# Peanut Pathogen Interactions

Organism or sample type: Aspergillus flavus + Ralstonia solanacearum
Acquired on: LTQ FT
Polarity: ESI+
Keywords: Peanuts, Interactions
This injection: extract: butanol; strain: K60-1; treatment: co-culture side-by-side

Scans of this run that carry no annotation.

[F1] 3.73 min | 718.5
strong (>30%): 463.2
medium (5-30%): 419.2 464.3 547.3 631.4 701.4
weak (<5%): 375.3 420.2 437.3 548.4 661.4 673.5 675.5 677.5 683.4 687.2 700.5 718.3

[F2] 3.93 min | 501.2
strong (>30%): 455.1 463.2 464.2 483.2
medium (5-30%): 234.2 241.2 261.1 305.2 311.3 327.2 331.2 367.1 375.3 376.2 381.2 395.4 400.5 402.3 412.2 413.3 427.1 439.3 441.0 443.3 445.4 456.3 457.3 465.5 468.5 469.3 471.7 472.6 473.3 482.3 484.3 492.4

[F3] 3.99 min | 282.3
strong (>30%): 247.2 265.2
medium (5-30%): 135.1 149.1 163.1 177.1 184.2 198.2 250.1 264.3 266.0
weak (<5%): 95.0 97.0 100.0 109.0 111.0 114.0 120.8 123.1 128.0 137.1 139.0 141.9 151.1 156.1 167.1 170.0 191.1 212.1 226.2 267.0

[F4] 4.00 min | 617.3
strong (>30%): 419.2 499.5 575.3 600.3
medium (5-30%): 331.1 349.2 363.2 375.2 376.2 415.2 420.2 437.1 455.2 463.4 485.2 486.3 498.7 500.6 503.2 505.2 525.1 530.0 531.4 545.3 555.3 557.3 559.2 561.3 562.3 572.4 574.5 577.5 586.3 587.4 589.1 601.2

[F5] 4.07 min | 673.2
strong (>30%): 375.2 419.2 510.2 584.3 585.3 628.4 635.4 636.4 654.5 655.5
medium (5-30%): 331.2 347.0 348.2 390.5 415.1 416.1 509.1 511.2 582.4 587.7 598.3 612.9 614.2 615.1 616.3 627.2 629.3 630.4 634.6 637.3 640.3 641.3 644.2 645.2 653.9 656.4

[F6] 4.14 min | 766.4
strong (>30%): 463.3 507.3 508.3 509.3 547.3 551.3 595.4 635.3 677.4 691.3 705.3 719.5 721.4 733.4 747.4 748.6
medium (5-30%): 419.2 510.3 569.4 591.4 593.3 594.6 633.4 636.4 679.5 680.6 692.6 702.8 707.6 722.5 723.5 730.3 734.2 735.5 736.7 737.5

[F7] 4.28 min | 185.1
strong (>30%): 111.9 123.0 152.9 157.0 167.0 168.1
medium (5-30%): 57.8 69.9 82.9 96.9 110.9 139.0 141.0 143.1 148.9 155.0 170.1 176.0
weak (<5%): 69.1 72.8 95.0 106.9 114.9 124.9 127.0 128.0 143.9 156.1 164.8 177.1 184.8

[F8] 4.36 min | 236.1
strong (>30%): 166.7 179.0 180.1 190.0 191.8 207.0 218.1
medium (5-30%): 95.0 112.0 123.0 134.9 135.9 137.8 145.9 147.9 163.7 164.9 171.2 173.2 175.1 188.1 208.1 212.1 221.0 227.3
weak (<5%): 71.0 110.2 138.8 161.8 167.3 168.9 174.3 176.3 189.0 191.0 219.3

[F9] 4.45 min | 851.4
strong (>30%): 672.3 690.2 792.2 793.3 810.4 822.5 834.3
medium (5-30%): 438.3 509.1 510.2 527.1 528.3 596.4 673.3 679.3 680.4 689.1 691.2 763.2 766.8 781.7 787.7 788.7 789.8 794.8 804.5 806.7 809.3 811.3 813.5 820.4 821.3 824.0 828.4 835.2 843.5

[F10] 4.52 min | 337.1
strong (>30%): 206.1 318.2 319.1
medium (5-30%): 157.0 165.1 180.1 194.1 195.1 204.1 207.1 208.1 209.1 220.1 222.2 224.2 225.1 236.4 237.1 247.0 262.3 263.3 264.3 265.2 268.8 276.9 281.0 291.2 292.3 293.2 301.1 304.2 305.1 313.8 320.2 328.0 336.9

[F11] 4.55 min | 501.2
strong (>30%): 432.9 440.9 455.0 483.2
medium (5-30%): 321.1 329.2 345.2 361.1 365.0 375.0 381.0 392.9 398.7 404.9 410.9 413.1 414.9 415.9 417.0 427.2 429.0 439.2 443.0 445.3 446.6 452.9 457.2 458.9 463.2 464.6 465.4 469.2 471.0 473.1 482.4 491.9

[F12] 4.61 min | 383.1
strong (>30%): 298.9 313.2 315.9 324.1 328.1 340.1 342.9 354.0 356.9 366.0
medium (5-30%): 198.7 212.3 226.1 240.3 278.2 286.2 289.0 298.3 300.1 317.0 318.2 322.2 323.0 325.9 327.0 330.9 337.8 341.0 346.5 355.3 356.3 357.9 360.7 364.2 367.0 375.0

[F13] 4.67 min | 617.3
strong (>30%): 559.0 601.0
medium (5-30%): 363.1 415.2 419.2 455.1 456.2 485.1 498.4 499.1 503.0 525.1 529.0 533.1 534.0 535.0 545.5 546.6 550.3 551.0 555.2 556.2 558.3 560.0 560.9 572.2 573.1 575.3 576.5 582.5 583.3 587.3 588.2 589.2 600.1 602.0

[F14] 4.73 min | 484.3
strong (>30%): 329.2 343.1
medium (5-30%): 189.0 195.1 256.2 351.1 451.2 465.4 466.3
weak (<5%): 164.9 170.9 200.2 227.1 228.3 241.2 255.3 283.2 284.3 311.4 331.4 350.4 399.1 409.0 413.2 423.7 424.8 427.0 439.3 440.1 440.9 453.5 457.3 467.2 468.2

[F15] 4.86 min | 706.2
strong (>30%): 463.3 598.8 620.9 640.8 645.9 647.8 662.5 663.3 675.8 687.7 706.5
medium (5-30%): 547.5 597.9 599.5 605.5 617.6 619.2 620.0 621.9 631.4 633.7 637.9 638.8 639.8 642.1 654.2 658.9 659.7 661.1 663.9 664.6 666.6 671.7 676.7 688.8 696.9

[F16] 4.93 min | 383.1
strong (>30%): 266.9 298.8 315.9 323.5 324.2 326.0 353.9 356.9 366.1 367.1 375.0
medium (5-30%): 164.8 183.2 203.0 216.0 227.0 250.2 268.0 269.3 286.7 312.5 314.2 314.9 317.0 320.2 327.1 328.0 330.9 338.1 340.8 343.1 352.2 356.2 357.9 360.9 364.6

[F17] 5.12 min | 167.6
strong (>30%): 94.9 121.0 122.9 148.9
medium (5-30%): 119.9 139.0 150.0
weak (<5%): 95.9 106.9 110.9 122.0 124.0 125.0

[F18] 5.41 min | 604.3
strong (>30%): 375.2 483.5 519.0 543.9 561.3 585.6 586.4 587.2
medium (5-30%): 305.2 376.2 419.4 459.2 515.2 518.2 520.0 523.4 530.3 531.4 535.8 537.0 543.1 545.4 546.0 546.8 547.4 557.3 559.2 560.2 562.0 571.4 572.4 573.3 573.9 574.6 575.4 595.1

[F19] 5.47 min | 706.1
strong (>30%): 463.2
medium (5-30%): 419.2 420.3 421.3 437.3 451.1 464.4 547.3 571.5 585.4 591.3 599.2 617.4 618.5 631.3 659.6 661.2 662.4 663.4 673.3 675.7 687.4 688.4
weak (<5%): 425.2 477.4 481.5 503.2 504.3 601.5 620.8 633.1 635.2 637.3 645.2 647.2 669.2

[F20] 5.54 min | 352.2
strong (>30%): 282.2 334.3
medium (5-30%): 193.9 210.1 212.2 216.9 224.1 238.1 264.2 267.1 278.1 290.7 294.7 305.3 306.3 308.1 318.4 320.4 322.1 323.0 324.1 333.3 337.0 342.7
weak (<5%): 123.1 211.0 221.2 223.1 247.2 258.2 276.2 299.5 309.1 319.2 332.1 335.2

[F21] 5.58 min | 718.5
strong (>30%): 463.2
medium (5-30%): 419.2 464.3 547.3 631.3 675.3
weak (<5%): 375.3 420.3 437.2 503.4 548.4 673.6 677.5 683.4 686.7 700.6 701.4 718.5

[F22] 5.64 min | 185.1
strong (>30%): 111.9 123.0 167.0 168.1
medium (5-30%): 57.8 111.0 125.1 139.0 141.0 143.0 149.0 153.0 155.1 157.1
weak (<5%): 67.1 69.9 70.9 82.9 96.9 107.0 109.0 121.0 129.1 140.2

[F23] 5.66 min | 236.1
strong (>30%): 179.3 180.1 190.1 192.1 208.1 218.2 221.0
medium (5-30%): 83.9 94.0 110.9 124.1 130.8 140.8 147.5 161.0 163.2 164.2 165.1 170.0 189.0 193.3 194.0 198.3 204.1 210.0 217.6 220.1 236.0

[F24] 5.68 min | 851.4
strong (>30%): 437.2 438.2 439.3 595.4 596.3 690.2 711.4 723.4 792.2 793.3 834.3 835.4
medium (5-30%): 311.3 509.1 510.2 527.2 528.3 597.3 672.2 673.2 679.3 680.4 689.1 691.1 695.3 719.3 739.5 764.5 767.8 779.5 795.6 808.7 809.5 820.5 821.4 822.6

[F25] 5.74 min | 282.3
strong (>30%): 247.3 265.2
medium (5-30%): 134.9 149.1 163.1 177.2 184.2 250.1 264.3
weak (<5%): 95.0 97.0 109.0 110.9 114.0 121.0 122.9 125.0 127.9 137.0 139.1 142.0 151.1 153.1 156.0 165.1 167.1 170.1 181.1 191.2 198.2 212.2 226.2 266.0

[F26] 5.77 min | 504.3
strong (>30%): 281.0 282.1 415.1 430.3 431.4 471.3 486.3
medium (5-30%): 222.2 240.3 268.3 288.1 299.0 299.9 305.8 331.2 342.0 348.3 349.2 364.4 365.4 375.3 400.1 416.1 444.1 445.3 446.3 447.5 458.2 459.3 460.4 461.4 472.3 477.3 485.4 487.4 494.9

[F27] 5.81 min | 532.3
strong (>30%): 375.2 416.1 459.4 460.4 514.3 515.2
medium (5-30%): 268.4 303.3 331.3 332.3 347.2 349.2 393.2 398.2 412.5 413.3 415.0 419.3 433.2 443.2 446.5 458.4 461.5 473.1 475.4 486.3 487.3 488.2 489.3 490.4 497.2 500.3 501.3 503.5 505.2 516.2

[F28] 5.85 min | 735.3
strong (>30%): 507.3 547.2
medium (5-30%): 419.3 463.3 464.3 565.4 591.3 647.4 691.4 693.5 702.4 716.4 717.5
weak (<5%): 437.4 465.4 481.3 503.2 508.4 548.3 615.3 646.3 660.4 661.5 674.5 677.4 689.4 690.4 698.4 703.3 706.5

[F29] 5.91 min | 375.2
strong (>30%): 249.2 287.0 291.2 317.0 318.2 319.1 331.2 357.3 358.2
medium (5-30%): 164.9 199.1 235.0 250.6 257.2 274.2 275.2 276.2 289.0 300.2 303.0 304.3 307.0 327.8 329.0 330.1 332.0 345.1 346.5 347.3 356.5 359.4 360.3 365.7 370.4 371.4 375.1

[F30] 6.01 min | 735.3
strong (>30%): 507.3 547.2
medium (5-30%): 419.2 463.3 464.4 565.4 591.3 647.5 691.5 716.5 717.4
weak (<5%): 420.3 465.4 503.4 508.4 548.4 592.4 606.4 615.5 645.6 646.6 660.6 674.6 675.6 689.5 690.4 693.5 698.4 702.4 703.4 705.1

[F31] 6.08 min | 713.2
strong (>30%): 655.2 656.4 680.4
medium (5-30%): 333.2 375.3 416.8 417.8 418.4 419.3 433.2 434.2 435.3 459.2 460.1 463.2 479.3 493.0 589.8 597.4 613.4 627.3 640.3 653.0 657.4 666.4 668.2 670.8 677.4 679.8 681.4 682.2 682.9 684.1 694.4 695.1 695.8

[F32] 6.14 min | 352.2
strong (>30%): 282.2 334.2
medium (5-30%): 193.0 194.1 210.1 211.1 217.0 224.1 239.1 241.0 255.1 274.2 278.1 279.0 284.4 288.2 305.4 306.2 307.1 308.2 309.1 316.0 319.3 320.2 322.0 324.1 333.1 335.0 342.5 343.5 352.2
weak (<5%): 184.2 224.9 275.4 295.0 337.1

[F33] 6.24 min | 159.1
strong (>30%): 98.9 116.9
medium (5-30%): 56.8 102.8
weak (<5%): 60.8

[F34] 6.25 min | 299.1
strong (>30%): 210.9 225.1 271.0 281.1
medium (5-30%): 123.2 136.1 137.1 140.1 158.1 165.1 186.1 199.1 223.1 239.2 243.0 253.2 254.9 257.0 267.1 270.3 280.5 282.2
weak (<5%): 87.9 101.9 135.1 179.0 185.1 186.9 208.1 226.1 227.1 229.0 240.9 252.3 263.1 269.3

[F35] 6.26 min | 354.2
strong (>30%): 222.0 283.3 307.2 308.2 309.4 310.3 311.2 325.6 335.3 336.1
medium (5-30%): 104.9 150.5 158.1 211.0 212.0 225.2 228.2 250.0 258.1 272.8 279.2 295.1 305.5 306.4 312.0 314.4 317.2 318.6 321.1 324.4 326.5 337.8 339.1 344.6 346.0 351.2

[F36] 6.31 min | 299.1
strong (>30%): 211.0 225.1 271.0
medium (5-30%): 135.9 137.0 140.1 186.1 199.1 239.0 243.0 253.0 255.1 256.9 267.2 280.1 281.2 282.2
weak (<5%): 102.0 123.1 158.2 165.1 168.9 179.0 185.0 187.1 197.0 208.0 209.1 213.1 223.0 226.1 227.0 254.3 263.1 266.1 268.3

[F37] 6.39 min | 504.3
strong (>30%): 430.3 471.5
medium (5-30%): 281.2 282.1 331.1 332.3 364.3 375.3 415.0 416.1 419.4 431.4 445.5 459.4 461.3 477.4 485.4 486.4
weak (<5%): 240.2 349.3 365.2 368.8 376.2 379.3 393.3 401.3 436.0 443.9 458.1 460.3 462.0 472.5 476.3 482.4 487.3 489.9

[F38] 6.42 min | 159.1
strong (>30%): 98.9 116.9
medium (5-30%): 56.8 103.0
weak (<5%): 60.9

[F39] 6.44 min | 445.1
strong (>30%): 256.3 426.2 427.2 429.0
medium (5-30%): 215.2 240.1 257.4 270.4 305.3 313.2 316.2 325.3 331.2 339.2 341.2 343.1 363.2 369.0 370.1 371.2 384.3 385.2 387.2 388.1 389.2 398.3 399.2 400.2 401.2 408.2 409.2 412.1 413.3 415.3 428.3 435.5

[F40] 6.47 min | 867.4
strong (>30%): 639.3 679.4 835.4 849.4 850.4 867.5
medium (5-30%): 419.2 591.4 595.4 596.5 640.4 680.4 697.4 723.5 753.4 765.9 767.4 779.6 795.5 807.5 808.6 809.5 810.8 821.7 822.7 823.6 824.7 825.5 826.4 829.2 831.7 834.3 836.4 837.5 838.7 839.4
